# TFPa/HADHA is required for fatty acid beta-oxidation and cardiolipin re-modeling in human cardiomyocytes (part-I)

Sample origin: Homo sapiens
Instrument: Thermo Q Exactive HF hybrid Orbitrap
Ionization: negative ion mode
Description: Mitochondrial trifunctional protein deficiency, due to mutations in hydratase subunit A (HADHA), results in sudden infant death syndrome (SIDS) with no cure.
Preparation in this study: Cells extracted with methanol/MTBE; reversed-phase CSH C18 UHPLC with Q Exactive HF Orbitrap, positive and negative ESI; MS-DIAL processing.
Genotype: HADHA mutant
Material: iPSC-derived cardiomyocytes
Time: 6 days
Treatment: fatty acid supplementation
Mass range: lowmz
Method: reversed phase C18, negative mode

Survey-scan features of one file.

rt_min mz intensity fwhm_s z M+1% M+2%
0.55 116.9713 2.5e5 8 - - -
0.56 143.9146 6.4e5 5 - - -
0.56 241.1805 1.6e5 4 - - -
0.57 381.2285 3.2e5 3 1 22 -
0.57 143.9904 2.3e5 8 - - -
0.57 121.9429 1.5e5 4 - - -
0.57 289.0871 1.2e5 3 - - -
0.58 212.0591 2.7e5 11 - - -
0.58 212.0934 1.7e5 10 - - -
0.58 367.2126 1.5e5 3 - - -
0.58 283.9689 1.2e5 5 - - -
0.58 431.1927 1.2e5 5 1 24 -
0.58 273.0923 4.3e5 3 1 19 -
0.58 119.9458 4.0e5 6 - - -
0.58 370.2597 1.6e5 6 - - -
0.58 243.9531 1.2e5 4 - - -
0.58 123.0552 1.2e5 7 - - -
0.60 106.0398 5.4e5 17 1 4 -
0.61 239.0594 7.4e5 2 - - -
0.61 115.9195 6.9e5 15 - - -
0.61 118.0398 4.5e5 13 - - -
0.61 156.9800 2.4e5 4 - - -
0.61 223.0278 1.9e5 1 - - -
0.61 118.9230 1.8e5 14 - - -
0.61 160.9729 1.3e5 5 - - -
0.61 118.9256 1.2e5 7 - - -
0.61 135.8936 1.1e5 3 - - -
0.61 202.9868 2.5e5 8 - - -
0.61 282.2519 1.4e5 3 - - -
0.62 492.1810 8.1e5 4 1 31 -
0.62 105.0624 7.1e5 2 - - -
0.62 132.0192 6.0e5 9 - - -
0.62 358.2128 4.9e5 2 - - -
0.62 130.0399 4.9e5 13 - - -
0.62 117.9274 4.7e5 8 - - -
0.62 459.2614 4.6e5 2 - - -
0.62 132.0556 3.9e5 73 - - -
0.62 136.8905 3.9e5 3 - - -
0.62 102.5552 3.7e5 2 - - -
0.62 108.8171 3.7e5 2 - - -
